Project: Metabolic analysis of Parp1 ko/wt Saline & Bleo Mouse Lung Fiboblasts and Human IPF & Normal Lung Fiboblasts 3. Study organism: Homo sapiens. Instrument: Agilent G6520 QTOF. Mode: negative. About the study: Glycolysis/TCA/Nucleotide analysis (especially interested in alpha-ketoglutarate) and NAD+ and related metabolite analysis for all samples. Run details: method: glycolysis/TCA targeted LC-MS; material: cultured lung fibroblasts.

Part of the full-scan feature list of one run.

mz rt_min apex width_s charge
305.020 30.96 8.5e2 25 -
223.022 30.96 7.7e2 12 -
999.002 30.96 6.0e2 7 -
968.999 30.97 8.6e2 21 -
271.082 30.97 7.7e2 8 -
325.181 30.97 6.5e2 15 -
151.052 30.97 5.9e2 40 -
1045.996 30.97 5.6e2 16 -
253.218 30.99 1.0e3 26 -
174.990 30.99 7.6e2 18 -
265.150 30.99 6.5e2 19 -
279.232 30.99 5.3e2 24 -
423.093 30.99 5.1e2 17 -
345.089 30.99 4.7e2 14 -
276.930 31.01 4.7e2 22 -
303.228 31.02 4.6e2 9 -
1008.005 31.04 7.5e2 25 -
234.923 31.04 6.9e2 60 -
982.298 31.04 6.9e2 13 -
286.103 31.04 5.3e2 25 -
1080.003 31.04 5.2e2 16 -
608.103 31.06 7.4e2 6 -
150.935 31.06 7.2e2 27 -
314.902 31.06 6.8e2 11 -
417.070 31.07 7.3e2 26 -
357.931 31.07 7.0e2 42 -
233.925 31.07 6.6e2 10 -
269.244 31.09 8.1e2 38 -
262.064 31.11 5.5e2 24 -
325.185 31.12 6.3e2 21 -
211.933 31.12 5.0e2 9 -
177.041 31.14 8.8e2 58 -
347.009 31.14 5.9e2 66 -
274.050 31.16 6.6e2 17 -
265.144 31.16 6.4e2 11 -
417.076 31.16 5.7e2 12 -
293.176 31.17 1.0e3 14 -
299.001 31.17 7.9e2 33 -
250.043 31.17 6.4e2 10 -
435.079 31.19 9.1e2 11 -
332.917 31.19 6.5e2 11 -
608.104 31.19 6.0e2 33 -
288.911 31.21 9.2e2 23 -
968.997 31.22 1.1e3 57 -
1008.002 31.22 7.1e2 6 -
176.986 31.22 6.3e2 7 -
116.073 31.22 5.8e2 30 -
223.019 31.22 4.9e2 8 -
174.988 31.24 9.0e2 15 -
174.954 31.24 8.7e2 32 -
263.054 31.26 9.3e2 8 -
199.171 31.26 6.2e2 22 -
176.990 31.27 5.8e2 6 -
250.036 31.27 5.5e2 14 -
867.000 31.27 5.5e2 12 -
1080.011 31.29 4.7e2 29 -
209.071 31.31 7.0e2 11 -
249.159 31.31 4.7e2 12 -
305.019 31.32 7.1e2 9 -
325.182 31.32 6.6e2 37 -
249.974 31.34 6.7e2 63 -
345.087 31.34 5.5e2 11 -
276.934 31.34 4.7e2 9 -
223.022 31.35 8.0e2 10 -
1036.066 31.35 4.8e2 23 -
146.025 31.37 4.7e2 16 -
263.054 31.40 1.0e3 12 -
314.906 31.40 7.1e2 10 -
257.928 31.40 5.8e2 11 -
305.015 31.42 6.6e2 7 -
121.034 31.44 7.8e2 14 -
209.934 31.45 9.7e2 30 -
325.014 31.45 5.8e2 10 -
1045.997 31.45 5.4e2 12 -
387.022 31.45 5.1e2 14 -
152.935 31.45 4.8e2 30 -
174.058 31.45 4.6e2 6 -
481.967 31.47 5.2e2 19 -
339.031 31.49 7.0e2 11 -
209.068 31.49 5.3e2 12 -
1007.991 31.50 9.5e2 31 -
225.080 31.52 6.3e2 20 -
828.988 31.52 6.0e2 97 -
305.247 31.52 5.8e2 50 -
265.151 31.52 5.8e2 12 -
303.231 31.52 5.3e2 16 -
276.930 31.54 4.8e2 7 -
253.215 31.55 1.0e3 34 -
271.158 31.55 7.8e2 62 -
325.020 31.55 6.2e2 15 -
272.882 31.55 5.8e2 12 -
113.021 31.55 4.6e2 16 -
116.973 31.57 9.4e2 9 -
174.955 31.57 8.3e2 55 -
176.989 31.57 6.8e2 10 -
388.818 31.57 5.8e2 23 -
171.101 31.59 6.3e2 42 -
423.091 31.59 5.1e2 37 -
314.904 31.59 4.9e2 15 -
269.246 31.60 8.6e2 28 -
